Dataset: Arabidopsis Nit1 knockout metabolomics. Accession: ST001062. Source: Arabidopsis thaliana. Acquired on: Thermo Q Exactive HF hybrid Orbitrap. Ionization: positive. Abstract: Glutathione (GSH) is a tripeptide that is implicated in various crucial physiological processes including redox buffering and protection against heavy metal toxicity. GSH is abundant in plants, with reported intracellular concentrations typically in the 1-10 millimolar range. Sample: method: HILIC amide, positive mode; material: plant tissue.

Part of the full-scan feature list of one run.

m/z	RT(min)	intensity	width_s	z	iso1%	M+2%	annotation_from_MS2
231.117	0.69	9.4e6	69	1	11	5
536.166	0.87	1.9e7	2	1	50	32
663.455	0.87	1.4e7	2	1	44	11
680.481	0.87	7.4e6	2	1	45	11
376.306	0.89	6.7e6	2	1	21	2
364.270	0.90	2.3e7	2	1	21	3
347.243	0.90	9.1e6	2	1	21	2
236.113	0.94	6.0e6	2	1	10	-
146.064	0.94	5.3e6	17	-	-	-	C6H12NOS+
228.196	0.95	9.6e6	2	1	13	-
338.342	0.95	7.8e6	2	1	24	-
244.191	0.95	7.1e6	2	1	13	-	C13H26NO3+
235.148	0.95	7.0e6	2	1	11	-
226.181	0.95	2.2e7	2	1	14	-	C13H24NO2+
247.227	0.95	7.8e6	2	1	13	-	C14H31O3+
207.159	1.01	2.0e7	2	1	12	-	C10H23O4+
163.133	1.03	2.6e7	2	1	8	-
228.196	1.03	6.0e7	2	1	14	1	C13H26NO2+
234.098	1.03	2.5e7	2	1	9	-
239.128	1.04	9.1e6	2	1	15	-	C13H19O4+
256.155	1.04	5.7e6	2	1	14	-	C13H22NO4+
171.149	1.05	9.3e7	2	1	10	-
214.180	1.05	2.0e7	2	1	13	-
191.128	1.05	7.7e6	2	1	8	-	C9H19O4+
220.083	1.05	5.7e6	2	-	-	-	7-Methylsulfinylheptyl isothiocyanate, C9H17NOS2 [M+H]+
208.155	1.05	5.4e6	2	1	7	-	C9H22NO4+
166.144	1.06	1.1e7	2	1	7	-
216.142	1.06	5.8e6	2	1	10	22
200.165	1.06	6.2e6	2	1	11	-	C11H22NO2+
224.108	1.08	7.0e6	3	1	9	-
202.126	1.08	1.3e9	3	1	11	5
138.128	1.08	8.6e6	3	1	10	-	C9H16N+
240.082	1.08	8.2e6	3	1	10	9
247.184	1.08	6.8e6	3	1	19	7	C12H27N2OS+
251.186	1.09	6.9e6	2	1	14	-
192.051	1.10	8.1e6	2	-	-	-
341.280	1.11	2.4e7	2	1	19	2	CUDA (internal standard), C19H36N2O3 [M+H]+
205.097	1.11	1.5e7	2	1	11	-
188.111	1.11	3.3e8	2	1	9	4
178.036	1.11	2.1e8	3	1	6	9	sulforaphane, C6H11NOS2 [M+H]+
114.037	1.11	5.0e7	3	1	5	4
172.133	1.12	1.4e8	3	1	10	-	C9H18NO2+
109.101	1.12	1.9e7	2	1	9	-	C8H13+
155.107	1.12	1.5e7	3	1	9	-	C9H15O2+
164.020	1.12	5.8e6	2	-	-	-	C5H10NOS2+
191.110	1.13	5.8e7	2	1	10	4	C9H19O2S+
174.095	1.15	8.2e7	2	1	8	4	C8H16NOS+
131.053	1.15	7.1e7	2	1	6	5	C6H11OS+
103.058	1.15	2.6e7	2	1	5	4	C5H11S+
148.079	1.15	1.0e7	1	1	6	3
158.118	1.15	5.7e6	2	1	8	-
193.144	1.16	2.1e8	2	1	10	1	C9H21O4+
117.091	1.16	2.5e7	2	1	7	-	C6H13O2+
204.144	1.16	7.9e6	2	1	7	-
175.133	1.16	7.9e6	2	1	9	-	C9H19O3+
210.170	1.17	6.4e7	2	1	10	1	C9H24NO4+
121.086	1.17	2.4e7	2	1	5	-
215.126	1.17	1.5e7	2	1	9	-
231.100	1.17	1.1e7	2	1	9	6
216.196	1.17	5.5e6	2	1	13	-
160.079	1.19	6.8e8	2	1	7	4	C7H14NOS+
179.074	1.20	2.0e7	2	1	8	-	C7H15O3S+
147.047	1.20	6.1e6	2	-	-	-
158.097	1.21	2.3e7	3	1	13	-
163.090	1.22	4.9e7	2	1	6	4
101.042	1.22	3.8e7	2	1	5	5
221.092	1.22	3.4e7	2	1	10	-
147.063	1.22	1.8e7	2	-	-	-
146.063	1.23	2.6e9	2	1	6	5	C6H12NOS+
129.037	1.23	7.3e7	2	1	7	4	C6H9OS+
98.060	1.23	5.6e7	2	1	6	-	C5H8NO+
87.026	1.23	2.8e7	2	1	4	7	C4H7S+
168.046	1.23	1.2e7	2	1	7	-
291.120	1.23	1.1e7	2	1	12	7	C12H23N2O2S2+
184.020	1.23	9.1e6	3	1	4	-
100.076	1.24	1.6e8	2	1	5	-
191.121	1.24	6.5e6	4	1	11	-	C8H19N2OS+
61.011	1.24	5.4e6	3	-	-	-
132.048	1.24	2.4e7	3	1	4	6	C5H10NOS+
160.076	1.25	6.1e6	1	-	-	-	C10H10NO+
175.087	1.26	3.9e7	2	1	12	-	C10H11N2O+
130.065	1.26	1.2e7	2	1	10	-
205.097	1.26	1.0e8	2	1	11	1	C11H13N2O2+
160.076	1.26	2.2e7	2	1	10	-	C10H10NO+
98.060	1.26	7.6e6	2	-	-	-	C5H8NO+
529.182	1.26	5.8e6	3	1	30	-
152.128	1.26	5.5e6	2	-	-	-	C6H18NO3+
244.191	1.28	1.6e8	2	1	14	1	C13H26NO3+
226.180	1.28	9.4e7	2	1	13	1
400.124	1.28	8.3e6	2	1	17	-	C17H22NO10+
764.531	1.29	1.8e7	2	1	46	13
117.102	1.29	1.2e7	2	1	5	-
114.092	1.31	7.0e7	2	1	7	-
230.175	1.32	2.7e7	2	1	13	-	C12H24NO3+
212.165	1.32	2.1e7	2	1	13	-
400.124	1.34	1.4e8	2	1	18	3	C17H22NO10+
237.070	1.34	2.3e7	2	1	11	4	C11H13N2O2S+
421.054	1.34	1.2e7	2	1	17	-
207.059	1.34	6.9e6	2	1	10	-	C10H11N2OS+
374.064	1.35	6.7e6	2	1	15	-	C16H17KNO7+
198.149	1.36	8.3e6	2	-	-	-
216.160	1.36	8.0e6	2	-	-	-
142.123	1.36	9.8e6	1	-	-	-	C8H16NO+
160.133	1.36	9.7e6	1	-	-	-
465.166	1.36	6.3e6	2	1	26	-
170.118	1.37	6.0e7	2	1	9	1
188.128	1.37	3.2e7	2	1	10	-	C9H18NO3+
162.041	1.37	1.3e7	1	1	4	-	C6H12NS2+
348.119	1.37	7.7e6	2	-	-	-
323.124	1.38	2.8e8	2	1	16	2	C15H19N2O6+
306.098	1.38	1.5e8	2	1	16	2
130.065	1.38	6.5e7	2	1	2	-	C9H8N+
344.054	1.38	8.2e6	2	1	15	-
100.076	1.38	7.1e6	3	-	-	-
335.161	1.38	6.7e6	2	1	19	-	C17H23N2O5+
350.150	1.38	6.3e6	2	-	-	-
336.108	1.38	2.0e8	2	1	17	2	C16H18NO7+
353.135	1.38	1.3e8	2	1	17	2	C16H21N2O7+
160.076	1.38	3.0e7	2	1	10	-	C10H10NO+
374.064	1.38	2.2e7	2	1	16	6	C16H17KNO7+
380.110	1.38	1.1e7	2	1	19	-	C17H22N3O3S2+
100.076	1.40	2.4e7	3	1	6	-
195.123	1.41	4.7e7	2	1	9	1
350.100	1.41	9.7e6	2	1	19	9	C16H20N3O2S2+
212.150	1.41	5.8e6	2	1	9	-
610.214	1.41	5.7e6	3	1	33	8	C28H36NO14+
575.177	1.42	2.7e7	3	1	30	7	C28H31O13+
239.149	1.42	1.1e7	2	1	11	-	C10H23O6+
146.064	1.42	1.0e7	2	-	-	-	C6H12NOS+
256.176	1.42	7.7e6	2	1	11	-	C10H22O6 [M+NH4]+
369.119	1.45	1.3e7	5	1	19	5	C17H21O9+
146.064	1.46	9.3e6	36	-	-	-	C6H12NOS+
89.071	1.47	1.2e7	2	1	4	-
151.097	1.47	3.9e7	3	1	6	1
168.123	1.47	1.7e7	3	1	7	-
79.021	1.47	9.2e6	3	1	3	6
207.077	1.48	6.0e6	4	1	14	-	C10H11N2O3+
221.092	1.49	2.2e8	3	1	12	1	C11H13N2O3+
176.071	1.49	2.4e7	3	1	10	-
259.048	1.49	1.7e7	4	1	12	8
204.066	1.49	8.3e6	3	1	12	-	C11H10NO3+
243.074	1.49	6.3e6	4	1	14	-
463.159	1.49	5.5e6	3	1	22	4
146.060	1.51	2.6e7	2	1	10	-	C9H8NO+
174.055	1.51	6.8e6	3	1	11	-	C10H8NO2+
191.082	1.51	1.4e8	3	1	11	-	C10H11N2O2+
229.038	1.52	8.7e6	3	1	10	7
213.064	1.52	5.6e6	4	1	10	-
116.053	1.54	8.7e6	2	1	5	4	C5H10NS+
180.051	1.54	7.3e6	2	1	6	9	C6H14NOS2+
123.055	1.55	2.6e7	2	1	6	-
220.137	1.59	6.8e7	3	1	10	4	C10H22NO2S+
145.076	1.65	8.2e6	2	1	8	-
323.124	1.65	7.5e6	3	1	16	2	C15H19N2O6+
398.139	1.65	6.4e6	4	1	18	3
144.982	1.68	4.9e7	3	1	4	45
186.222	1.71	1.7e8	2	1	13	1	C12H28N+
336.108	1.71	6.6e6	3	1	16	2	C16H18NO7+
139.050	1.71	6.1e6	5	1	7	-
370.096	1.71	5.8e6	3	1	16	4	C16H20NO7S+
191.082	1.75	7.6e6	5	1	11	-	C10H11N2O2+
221.092	1.77	8.8e6	4	1	11	1	C11H13N2O3+
322.093	1.78	1.2e7	5	1	16	-	C15H16NO7+
100.076	1.81	9.7e6	6	-	-	-
206.121	1.85	8.8e6	3	1	10	5	C9H20NO2S+
100.076	1.87	9.1e6	22	-	-	-
344.120	1.97	6.2e6	5	1	13	9
457.111	2.04	1.5e7	6	1	20	7
441.137	2.04	1.3e7	6	1	23	4
464.213	2.04	6.8e6	6	1	18	4
436.182	2.04	2.2e8	6	1	20	4
239.092	2.04	2.3e7	5	1	13	1	C12H15O5+
257.102	2.04	6.2e6	6	1	12	-	C12H17O6+
144.982	2.11	1.1e7	13	-	-	-
191.143	2.11	9.3e6	5	1	14	-	C13H19O+
302.160	2.16	2.4e7	5	1	14	2	Phenylethyl 2-Glucoside, C14H20O6 [M+NH4]+
192.066	2.16	1.1e7	4	1	10	-
209.154	2.16	6.8e6	6	1	12	-	C13H21O2+
170.118	2.16	6.8e6	51	-	-	-	C9H16NO2+
207.138	2.20	3.2e7	5	1	14	1	C13H19O2+
404.229	2.20	2.5e7	5	1	20	4	C19H34NO8+
225.149	2.20	1.4e7	5	1	13	-	C13H21O3+
237.113	2.21	1.0e7	5	1	16	-	C13H17O4+
322.093	2.21	8.0e6	4	1	15	-	C15H16NO7+
302.124	2.21	7.7e6	4	1	13	3
130.159	2.21	4.4e8	3	1	0	-
131.162	2.21	3.9e7	3	1	4	-
144.982	2.21	2.8e7	2	1	4	40
100.076	2.21	8.4e6	1	-	-	-
298.097	2.22	4.0e7	4	1	10	4	5'-methylthioadenosine, C11H15N5O3S [M+H]+
371.207	2.23	5.6e6	5	1	22	-
100.076	2.27	8.2e6	40	-	-	-
131.053	2.30	6.5e6	3	-	-	-	C6H11OS+
350.218	2.30	5.9e6	4	1	19	3	C16H32NO7+
344.120	2.33	1.3e7	4	1	14	8
369.119	2.35	1.6e7	8	-	-	-	C17H21O9+
352.151	2.35	1.2e7	5	1	17	-	C16H22N3O6+
398.139	2.35	1.1e7	6	1	19	1	C17H24N3O6S+
431.393	2.37	8.8e6	4	1	25	-
288.145	2.37	5.8e6	4	1	13	-
116.144	2.38	6.0e6	3	1	6	-
169.190	2.39	3.5e7	2	1	6	-
368.128	2.39	3.1e7	7	1	15	-	C16H22N3O5S+
371.128	2.39	2.0e7	5	1	17	4	C16H23N2O6S+
189.048	2.39	9.6e6	6	1	10	4	C10H9N2S+
401.138	2.40	1.1e7	5	1	20	4
436.182	2.44	9.3e7	4	1	20	4
239.092	2.44	1.1e7	4	1	12	-	C12H15O5+
403.362	2.44	9.2e6	3	1	27	3
144.982	2.44	7.5e6	3	-	-	-
362.145	2.44	5.6e6	5	1	13	-	C15H24NO9+
150.143	2.46	1.1e8	1	1	16	1
147.048	2.47	1.0e7	2	-	-	-
150.143	2.48	2.2e8	2	1	8	-
91.069	2.48	1.0e7	3	1	4	-
144.982	2.49	6.9e6	10	-	-	-
165.058	2.50	3.4e7	4	1	6	4
147.048	2.50	3.4e7	3	1	6	4
144.084	2.50	1.3e7	2	1	7	-	C7H14NS+
324.094	2.53	2.4e7	4	1	12	8	C12H22NO5S2+
302.160	2.53	1.1e7	4	1	15	2	Phenylethyl 2-Glucoside, C14H20O6 [M+NH4]+
400.107	2.53	1.0e7	5	1	19	4	C17H22NO8S+
375.330	2.53	9.7e6	3	1	22	5
298.097	2.53	8.0e6	4	1	11	4	5'-methylthioadenosine, C11H15N5O3S [M+H]+
207.138	2.57	1.5e7	5	1	13	-	C13H19O2+
404.229	2.57	1.1e7	6	1	21	3	C19H34NO8+
298.187	2.57	7.6e6	5	1	12	-
225.149	2.57	7.0e6	6	1	15	-	C13H21O3+
102.128	2.58	2.8e8	1	1	15	-	C6H16N+
103.131	2.58	1.8e7	1	1	6	-
102.128	2.60	6.3e8	2	1	0	-	C6H16N+
266.244	2.60	7.8e6	2	1	12	-
370.096	2.63	1.1e7	5	1	16	4	C16H20NO7S+
104.046	2.66	2.7e7	10	1	2	-
61.040	2.66	7.3e6	7	-	-	-
144.982	2.66	5.7e6	5	-	-	-
343.133	2.69	6.3e6	6	1	17	4
88.112	2.78	2.1e7	1	1	7	-
88.112	2.80	3.0e7	2	1	5	-
368.128	2.87	7.6e6	4	1	15	1	C16H22N3O5S+
291.236	2.88	1.1e7	3	1	17	-
324.094	2.90	9.9e6	6	1	13	9	C12H22NO5S2+
100.076	2.91	7.2e6	2	-	-	-
74.097	2.93	2.1e7	2	1	4	-
225.076	2.94	4.7e8	8	1	12	-
207.065	2.94	2.0e8	8	-	-	-	C11H11O4+
387.129	2.94	1.3e7	9	1	18	3
74.097	2.94	1.2e7	2	1	7	-
130.086	2.97	6.5e6	2	-	-	-
404.156	2.98	7.4e7	7	1	19	4
208.069	2.98	2.4e7	8	-	-	-
425.085	2.98	1.4e7	8	1	18	-
175.039	2.98	5.6e6	6	-	-	-	C10H7O3+
100.076	3.01	7.8e6	8	-	-	-
147.095	3.01	7.5e6	1	-	-	-
538.229	3.04	9.1e6	7	1	30	7
147.095	3.04	8.9e6	3	1	6	4
60.081	3.04	5.6e6	2	1	5	-
207.138	3.08	5.4e7	3	1	15	1
160.076	3.08	5.4e7	2	1	11	-	C10H10NO+
342.105	3.08	1.4e7	3	-	-	-	C12H24NO6S2+
387.202	3.08	8.1e6	4	1	20	-
404.228	3.08	5.3e6	3	1	21	-
113.164	3.09	1.3e8	3	1	5	-
104.103	3.09	1.3e7	2	-	-	-
104.126	3.09	5.6e6	2	-	-	-
270.203	3.11	2.1e7	2	1	9	-
105.104	3.11	7.6e6	4	-	-	-
104.107	3.12	2.4e9	2	1	5	-	C5H14NO [M]+
100.076	3.14	8.6e6	6	-	-	-
342.105	3.16	1.6e7	7	1	13	7	C12H24NO6S2+
103.058	3.17	3.3e7	2	1	4	4	C5H11S+
86.097	3.19	2.1e7	3	1	5	-
164.074	3.20	7.0e7	4	1	6	4
147.048	3.22	5.9e7	6	1	6	5
100.076	3.22	2.1e7	8	1	7	-
286.274	3.22	1.4e7	2	1	16	-
119.053	3.22	1.0e7	6	1	5	4	C5H11OS+
146.064	3.25	6.6e6	14	-	-	-	C6H12NOS+
100.112	3.27	2.7e7	2	1	7	-
69.045	3.30	6.2e6	2	1	3	-
220.118	3.31	1.7e8	5	1	10	1	pantothenic acid, C9H17NO5 [M+H]+
404.156	3.34	3.9e7	8	-	-	-
425.085	3.34	9.2e6	9	1	20	7
364.088	3.34	6.6e6	7	1	16	3	C13H18NO11+
100.076	3.34	7.7e6	2	-	-	-
104.107	3.37	7.8e6	5	-	-	-	C5H14NO [M]+
405.159	3.37	7.2e6	8	1	18	-
387.129	3.37	6.6e6	9	-	-	-
225.076	3.39	2.8e8	9	1	12	1
207.066	3.39	1.3e8	8	1	12	1
207.138	3.42	4.7e7	7	1	15	-
387.202	3.42	7.1e6	7	-	-	-
342.104	3.47	2.1e7	7	1	14	8	C12H24NO6S2+
138.055	3.56	9.2e6	11	1	7	-
146.064	3.56	6.6e6	8	1	11	-	C6H12NOS+
780.554	3.56	5.6e6	14	-	-	-	PC 36:5, C44H78NO8P [M+H]+
404.228	3.56	5.4e6	14	1	20	-	C19H34NO8+
139.915	3.64	5.4e6	10	-	-	-
130.050	3.68	1.8e7	8	1	14	-
156.113	3.68	8.0e6	5	1	7	-	C7H14N3O+
139.915	3.68	5.9e6	3	-	-	-
162.055	3.68	5.9e6	5	1	9	-	Indole-3-carboxylic acid, C9H7NO2 [M+H]+
307.085	3.69	7.5e6	2	1	12	-	C12H19O7S+
571.473	3.71	7.2e6	2	1	38	-	C37H63O4+
760.513	3.71	7.2e6	2	1	40	-
104.107	3.72	7.5e6	2	-	-	-
146.064	3.73	8.0e6	11	1	6	-	C6H12NOS+
124.040	3.88	7.6e6	6	1	6	-
100.076	3.92	1.2e7	81	-	-	-
146.064	4.03	6.4e6	5	-	-	-	C6H12NOS+
343.089	4.03	7.5e6	12	1	13	8
130.050	4.03	5.9e6	15	-	-	-
170.118	4.11	6.0e6	20	1	10	-	C9H16NO2+
146.064	4.14	6.9e6	8	-	-	-	C6H12NOS+
314.181	4.14	5.9e6	10	1	12	3	C12H28NO8+
289.056	4.20	1.8e7	10	1	11	2	C11H13O9+
780.554	4.32	6.2e6	5	1	47	-	C44H78NO8P [M+H]+
146.064	4.35	6.1e6	11	-	-	-	C6H12NOS+
756.555	4.35	5.3e6	3	1	43	-
130.050	4.42	5.5e6	18	-	-	-
136.062	4.45	2.0e7	4	1	6	-	C5H6N5+
162.076	4.50	1.2e7	4	1	6	1	C6H12NO4+
438.063	4.65	5.4e6	7	1	20	12
286.093	4.66	8.0e6	4	1	13	-	C12H16NO7+
230.991	4.66	7.1e6	3	1	6	7
124.039	4.67	1.1e7	4	1	6	-
117.085	4.72	4.6e8	5	1	0	-
233.163	4.72	5.4e7	3	1	7	-
118.088	4.72	1.8e7	4	1	1	-
231.117	4.72	1.0e7	19	1	11	7
214.090	4.73	1.2e8	19	1	11	4
118.088	4.76	9.3e6	2	-	-	-
268.104	4.77	6.4e7	4	1	10	1	C10H14N5O4+
528.181	4.77	5.7e6	3	1	29	5
236.114	4.80	3.7e7	4	1	10	9	C10H22NOS2+
398.167	4.80	2.5e7	4	1	18	7
504.281	4.80	6.4e6	4	1	24	5	C24H42NO10+
352.161	4.83	1.4e7	6	1	15	3	C14H26NO9+
387.123	4.83	8.6e6	9	-	-	-	C16H23N2O7S+
373.129	4.91	5.7e6	4	1	22	3
392.075	4.91	5.3e6	5	1	17	6	C16H19KNO8+
102.128	4.92	7.6e6	15	-	-	-	C6H16N+
141.066	4.94	1.1e7	6	1	7	-
579.172	4.97	1.6e7	4	1	29	6	Kaempferitrin, C27H30O14 [M+H]+
528.181	4.97	5.4e6	4	1	27	5
113.164	4.99	1.9e7	4	1	5	-
105.110	5.00	2.9e7	4	1	2	-
104.107	5.02	5.0e8	4	1	0	-
236.114	5.02	5.6e7	3	1	10	9	C10H22NOS2+
398.167	5.02	3.8e7	3	1	18	8
222.098	5.02	9.0e6	4	1	10	9
384.151	5.03	6.4e6	4	1	19	8
373.129	5.04	5.6e6	4	1	22	-
158.081	5.05	2.0e7	1	-	-	-
113.164	5.06	5.9e6	4	-	-	-
146.064	5.07	6.4e6	28	-	-	-	C6H12NOS+
193.126	5.07	2.5e7	5	1	9	6	C9H21O2S+
358.090	5.07	2.2e7	5	1	14	6	C13H21KNO8+
342.116	5.07	1.0e7	5	1	19	4	C13H21NNaO8+
355.179	5.08	1.2e7	5	1	20	4
158.081	5.10	7.9e7	3	1	8	-
100.076	5.10	8.5e6	31	-	-	-
337.161	5.11	2.8e7	5	1	18	3	C13H25N2O8+
579.172	5.11	1.5e7	5	1	30	-	Kaempferitrin, C27H30O14 [M+H]+
320.134	5.11	1.4e7	5	1	15	-	C13H22NO8+
365.192	5.12	8.0e6	5	1	16	3	C15H29N2O8+
384.152	5.14	1.3e7	3	1	17	8	C15H30NO6S2+
222.098	5.15	1.8e7	3	1	9	9
162.055	5.22	5.4e6	5	1	8	-
253.128	5.24	7.2e6	4	1	12	-	C10H21O7+
520.340	5.24	6.5e6	2	1	25	-
270.155	5.24	6.2e6	4	1	10	-	C10H24NO7+
399.123	5.26	1.1e8	4	1	20	3
160.076	5.26	5.6e7	4	1	11	1	C10H10NO+
237.070	5.26	5.5e7	4	1	11	4	C11H13N2O2S+
130.065	5.26	2.6e7	4	1	9	-
496.106	5.26	8.2e6	4	1	15	9
206.051	5.26	7.1e6	4	1	11	4
85.132	5.29	9.0e6	1	-	-	-
162.095	5.29	7.8e6	3	1	7	5	C7H16NOS+
85.132	5.31	6.1e7	5	1	3	-
169.257	5.33	6.7e6	3	1	4	-
146.064	5.33	6.0e6	13	-	-	-	C6H12NOS+
346.150	5.33	5.7e6	4	1	16	3	C15H24NO8+
510.356	5.33	4.5e7	2	1	27	5
146.064	5.40	5.8e6	5	-	-	-	C6H12NOS+
138.092	5.45	2.5e7	2	1	9	-	C8H12NO+
121.065	5.46	6.1e7	2	1	8	-	C8H9O+
478.171	5.46	5.4e7	4	1	24	5
145.080	5.46	3.0e7	51	-	-	-
379.043	5.46	2.5e7	6	1	15	6
90.092	5.46	1.6e7	4	1	5	-
363.069	5.46	7.2e6	6	1	16	-
358.114	5.48	2.7e8	7	1	16	3
121.065	5.48	3.5e7	3	-	-	-	C8H9O+
182.064	5.50	1.2e7	3	1	9	5	C9H12NOS+
344.117	5.50	5.7e6	3	1	17	-
207.065	5.51	1.0e8	6	1	12	-
356.120	5.51	3.1e7	2	1	14	-
